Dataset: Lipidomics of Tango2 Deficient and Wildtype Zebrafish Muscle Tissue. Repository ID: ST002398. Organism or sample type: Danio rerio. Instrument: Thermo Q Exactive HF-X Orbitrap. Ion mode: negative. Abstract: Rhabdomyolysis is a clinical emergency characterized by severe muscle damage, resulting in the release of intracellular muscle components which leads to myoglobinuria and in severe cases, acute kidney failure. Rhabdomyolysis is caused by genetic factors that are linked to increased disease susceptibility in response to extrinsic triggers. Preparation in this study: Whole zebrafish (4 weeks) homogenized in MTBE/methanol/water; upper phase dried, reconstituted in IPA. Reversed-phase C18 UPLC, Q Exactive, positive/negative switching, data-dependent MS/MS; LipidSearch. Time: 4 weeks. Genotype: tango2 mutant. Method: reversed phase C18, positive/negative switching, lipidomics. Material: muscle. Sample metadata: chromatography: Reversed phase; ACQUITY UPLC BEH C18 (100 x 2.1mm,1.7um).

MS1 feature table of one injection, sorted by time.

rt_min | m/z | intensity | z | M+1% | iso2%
11.18 | 1562.119 | 4.3e6 | 1 | 115 | -
11.18 | 1593.175 | 2.7e6 | - | - | -
11.18 | 854.634 | 2.5e6 | - | - | -
11.18 | 329.249 | 2.4e6 | - | - | -
11.18 | 979.493 | 1.8e6 | - | - | -
11.18 | 1527.143 | 1.4e6 | - | - | -
11.18 | 905.676 | 1.3e6 | - | - | -
11.18 | 1584.124 | 1.3e6 | 1 | 86 | -
11.18 | 845.658 | 1.2e6 | - | - | -
11.18 | 1632.194 | 1.1e6 | - | - | -
11.18 | 703.663 | 1.1e6 | - | - | -
11.18 | 1602.191 | 1.1e6 | - | - | -
11.18 | 1558.128 | 9.9e5 | - | - | -
11.18 | 958.659 | 8.0e5 | - | - | -
11.18 | 858.584 | 6.5e5 | - | - | -
11.18 | 462.300 | 5.4e5 | - | - | -
11.20 | 701.513 | 4.5e6 | 1 | 34 | -
11.20 | 349.275 | 2.8e6 | - | - | -
11.20 | 801.578 | 2.8e6 | - | - | -
11.20 | 744.521 | 1.9e6 | - | - | -
11.20 | 1582.189 | 1.4e6 | - | - | -
11.20 | 759.540 | 1.3e6 | - | - | -
11.20 | 748.502 | 1.2e6 | - | - | -
11.20 | 1628.211 | 1.0e6 | - | - | -
11.20 | 1560.110 | 8.1e5 | 1 | 98 | -
11.20 | 820.516 | 7.3e5 | - | - | -
11.20 | 1267.828 | 6.8e5 | - | - | -
11.20 | 681.535 | 6.2e5 | - | - | -
11.22 | 823.608 | 2.6e6 | - | - | -
11.22 | 1464.899 | 1.7e6 | - | - | -
11.22 | 856.571 | 1.5e6 | 1 | 48 | -
11.22 | 580.533 | 9.5e5 | - | - | -
11.24 | 633.621 | 4.8e6 | 1 | 50 | 15
11.24 | 840.662 | 3.0e6 | 1 | 49 | -
11.24 | 1544.110 | 2.5e6 | 1 | 101 | -
11.24 | 1521.114 | 2.0e6 | - | - | -
11.24 | 1496.147 | 1.9e6 | - | - | -
11.24 | 1265.815 | 1.8e6 | - | - | -
11.24 | 1559.133 | 1.1e6 | - | - | -
11.24 | 816.575 | 9.8e5 | - | - | -
11.24 | 864.528 | 7.7e5 | - | - | -
11.24 | 1574.139 | 7.7e5 | 1 | 115 | -
11.24 | 1183.724 | 6.4e5 | - | - | -
11.24 | 703.474 | 5.5e5 | - | - | -
11.24 | 325.185 | 4.8e5 | - | - | -
11.26 | 1529.126 | 2.8e6 | - | - | -
11.26 | 1503.104 | 2.7e6 | 1 | 60 | -
11.26 | 1482.097 | 2.2e6 | 1 | 66 | 62
11.26 | 1510.121 | 2.1e6 | 1 | 109 | -
11.26 | 598.544 | 2.0e6 | 1 | 52 | -
11.26 | 464.316 | 1.9e6 | - | - | -
11.26 | 552.537 | 1.9e6 | - | - | -
11.26 | 1508.114 | 1.6e6 | - | - | -
11.26 | 1537.144 | 1.6e6 | - | - | -
11.26 | 937.482 | 1.6e6 | 1 | 44 | -
11.26 | 1524.155 | 1.6e6 | 1 | 98 | -
11.26 | 745.611 | 1.4e6 | - | - | -
11.26 | 303.233 | 1.4e6 | - | - | -
11.26 | 1533.123 | 1.0e6 | 1 | 105 | -
11.26 | 1119.758 | 1.0e6 | - | - | -
11.26 | 878.501 | 9.1e5 | - | - | -
11.26 | 876.577 | 7.4e5 | - | - | -
11.26 | 723.500 | 6.5e5 | - | - | -
11.26 | 841.579 | 5.5e5 | - | - | -
11.28 | 1103.762 | 4.2e6 | 1 | 66 | 21
11.28 | 674.515 | 3.7e6 | 1 | 54 | 16
11.28 | 1438.882 | 2.0e6 | 1 | 68 | 34
11.28 | 926.654 | 1.4e6 | 1 | 58 | -
11.28 | 431.120 | 6.8e5 | - | - | -
11.28 | 745.483 | 6.5e5 | - | - | -
11.28 | 806.501 | 5.2e5 | - | - | -
11.28 | 1500.118 | 4.8e5 | - | - | -
11.31 | 817.619 | 4.5e6 | - | - | -
11.31 | 1295.825 | 4.0e6 | 1 | 79 | 32
11.31 | 663.632 | 3.2e6 | 1 | 32 | -
11.31 | 802.602 | 3.2e6 | - | - | -
11.31 | 231.932 | 1.7e6 | - | - | -
11.31 | 742.578 | 1.7e6 | - | - | -
11.31 | 960.675 | 1.4e6 | - | - | -
11.31 | 910.641 | 1.1e6 | - | - | -
11.31 | 853.648 | 8.9e5 | - | - | -
11.31 | 1184.728 | 7.4e5 | - | - | -
11.31 | 419.257 | 6.1e5 | - | - | -
11.31 | 687.498 | 5.7e5 | - | - | -
11.33 | 914.642 | 3.8e6 | 1 | 69 | -
11.33 | 596.564 | 3.5e6 | 1 | 46 | -
11.33 | 894.625 | 3.1e6 | 1 | 54 | -
11.33 | 642.571 | 1.4e6 | - | - | -
11.33 | 764.526 | 1.2e6 | - | - | -
11.33 | 800.546 | 1.0e6 | - | - | -
11.33 | 436.284 | 5.1e5 | - | - | -
11.35 | 712.531 | 4.4e6 | - | - | -
11.35 | 1036.704 | 3.0e6 | - | - | -
11.35 | 1135.787 | 2.8e6 | 1 | 69 | -
11.35 | 814.563 | 2.1e6 | - | - | -
11.35 | 775.636 | 1.1e6 | - | - | -
11.35 | 886.557 | 1.0e6 | - | - | -
11.35 | 918.636 | 7.7e5 | - | - | -
11.37 | 753.564 | 4.8e6 | - | - | -
11.37 | 718.578 | 2.8e6 | 1 | 39 | -
